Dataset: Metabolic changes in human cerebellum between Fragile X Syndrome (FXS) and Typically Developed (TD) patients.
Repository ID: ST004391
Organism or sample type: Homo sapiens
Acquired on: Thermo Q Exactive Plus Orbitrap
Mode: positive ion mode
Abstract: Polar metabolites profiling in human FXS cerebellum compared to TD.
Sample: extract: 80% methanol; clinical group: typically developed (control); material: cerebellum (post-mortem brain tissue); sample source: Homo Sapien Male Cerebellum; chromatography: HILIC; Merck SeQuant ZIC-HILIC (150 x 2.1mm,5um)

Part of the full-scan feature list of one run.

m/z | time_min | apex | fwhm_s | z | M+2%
187.108 | 6.33 | 1.6e7 | 17 | 1 | 1
88.076 | 6.33 | 4.3e6 | 7 | - | -
246.145 | 6.33 | 8.7e5 | 19 | 1 | -
104.071 | 6.35 | 1.3e6 | 17 | 1 | -
203.139 | 6.37 | 9.7e5 | 13 | 1 | -
118.086 | 6.40 | 2.2e7 | 6 | - | -
171.113 | 6.40 | 1.4e6 | 94 | - | -
122.081 | 6.42 | 6.9e6 | 108 | - | -
250.051 | 6.42 | 1.9e6 | 58 | - | -
234.077 | 6.42 | 1.6e6 | 20 | 1 | 5
73.085 | 6.42 | 4.7e5 | 7 | - | -
118.086 | 6.47 | 3.7e7 | 9 | 1 | -
119.090 | 6.47 | 2.1e6 | 12 | 1 | -
170.092 | 6.47 | 1.1e6 | 16 | 1 | -
72.081 | 6.50 | 1.0e7 | 12 | - | -
288.203 | 6.50 | 3.3e6 | 16 | 1 | 1
130.086 | 6.50 | 9.4e5 | 13 | - | -
72.081 | 6.52 | 1.0e7 | 10 | - | -
257.124 | 6.52 | 7.1e5 | 20 | 1 | -
217.118 | 6.54 | 2.8e6 | 20 | 1 | -
90.092 | 6.54 | 8.1e5 | 80 | 1 | -
270.145 | 6.54 | 7.9e5 | 20 | 1 | -
227.114 | 6.57 | 6.9e5 | 39 | 1 | -
100.112 | 6.57 | 6.7e5 | 12 | 1 | -
246.108 | 6.57 | 5.5e5 | 13 | 1 | -
74.097 | 6.59 | 7.5e6 | 20 | - | -
310.176 | 6.59 | 1.8e6 | 19 | 1 | -
117.074 | 6.59 | 1.8e6 | 4 | - | -
221.113 | 6.59 | 5.2e5 | 33 | - | -
284.099 | 6.59 | 4.7e5 | 13 | - | -
118.075 | 6.64 | 3.7e5 | 6 | - | -
116.071 | 6.66 | 1.9e8 | 6 | - | -
260.197 | 6.66 | 2.5e6 | 23 | 1 | -
130.159 | 6.74 | 1.1e6 | 23 | - | -
327.158 | 6.74 | 7.5e5 | 16 | 1 | -
116.071 | 6.76 | 2.6e8 | 7 | 1 | -
117.074 | 6.76 | 1.5e7 | 13 | 1 | -
70.066 | 6.76 | 7.1e6 | 13 | 1 | -
203.139 | 6.76 | 8.5e5 | 13 | 1 | -
157.097 | 6.78 | 5.8e5 | 13 | - | -
147.076 | 6.78 | 5.2e5 | 22 | - | -
123.044 | 6.81 | 1.4e6 | 7 | 1 | -
247.129 | 6.81 | 1.2e6 | 19 | 1 | -
84.081 | 6.81 | 3.9e5 | 14 | - | -
189.123 | 6.83 | 7.9e6 | 13 | 1 | -
227.079 | 6.83 | 7.0e5 | 12 | - | -
163.054 | 6.83 | 5.9e5 | 54 | - | -
116.059 | 6.83 | 3.6e5 | 7 | - | -
182.081 | 6.86 | 2.7e7 | 13 | 1 | -
165.055 | 6.86 | 5.2e6 | 13 | 1 | -
136.076 | 6.86 | 4.4e6 | 12 | 1 | -
211.105 | 6.86 | 1.0e6 | 12 | - | -
119.049 | 6.86 | 7.9e5 | 13 | 1 | -
147.044 | 6.86 | 7.8e5 | 14 | - | -
241.155 | 6.86 | 5.3e5 | 14 | 1 | -
206.102 | 6.86 | 4.7e5 | 12 | - | -
130.159 | 6.88 | 1.1e6 | 15 | - | -
91.055 | 6.88 | 4.8e5 | 14 | - | -
117.068 | 6.88 | 4.1e5 | 6 | - | -
261.144 | 6.93 | 1.5e6 | 25 | 1 | -
256.069 | 6.93 | 6.5e5 | 13 | 1 | 8
92.037 | 6.93 | 3.9e5 | 30 | - | -
218.114 | 6.95 | 2.3e6 | 19 | 1 | 1
240.095 | 6.95 | 8.8e5 | 15 | 1 | -
213.098 | 6.98 | 1.7e6 | 67 | 1 | -
90.092 | 7.03 | 5.1e5 | 16 | - | -
111.092 | 7.03 | 4.2e5 | 42 | - | -
229.155 | 7.05 | 2.1e6 | 13 | 1 | -
177.087 | 7.05 | 1.1e6 | 29 | 1 | -
276.144 | 7.05 | 3.6e5 | 12 | 1 | -
162.112 | 7.08 | 3.7e7 | 4 | - | -
88.076 | 7.08 | 4.6e6 | 9 | - | -
113.108 | 7.08 | 3.5e6 | 49 | - | -
171.149 | 7.08 | 3.3e6 | 77 | - | -
146.118 | 7.15 | 1.8e6 | 6 | - | -
100.112 | 7.17 | 6.2e5 | 28 | - | -
72.081 | 7.17 | 5.1e5 | 7 | - | -
163.110 | 7.17 | 3.9e5 | 12 | - | -
92.037 | 7.17 | 3.8e5 | 243 | - | -
217.155 | 7.17 | 3.7e5 | 12 | - | -
162.112 | 7.20 | 1.2e8 | 10 | 1 | 1
74.097 | 7.20 | 7.6e6 | 20 | - | -
146.118 | 7.22 | 4.1e6 | 6 | 1 | -
160.133 | 7.22 | 1.8e6 | 12 | 1 | 10
156.991 | 7.22 | 1.4e6 | 54 | 1 | -
207.098 | 7.22 | 6.6e5 | 26 | 1 | -
102.092 | 7.22 | 3.8e5 | 20 | - | -
173.092 | 7.24 | 3.8e6 | 12 | 1 | -
213.123 | 7.24 | 1.7e6 | 13 | 1 | -
248.124 | 7.24 | 1.2e6 | 25 | 1 | -
385.128 | 7.24 | 1.1e6 | 12 | 1 | 4
274.187 | 7.27 | 4.5e6 | 16 | 1 | -
244.129 | 7.29 | 2.9e6 | 15 | 1 | 1
243.109 | 7.29 | 6.9e5 | 19 | 1 | -
104.071 | 7.32 | 8.7e5 | 65 | - | -
158.986 | 7.32 | 5.6e5 | 128 | - | -
166.053 | 7.32 | 4.6e5 | 10 | - | -
88.076 | 7.34 | 4.6e6 | 35 | - | -
88.076 | 7.37 | 4.5e6 | 4 | - | -
246.181 | 7.41 | 2.7e6 | 13 | 1 | -
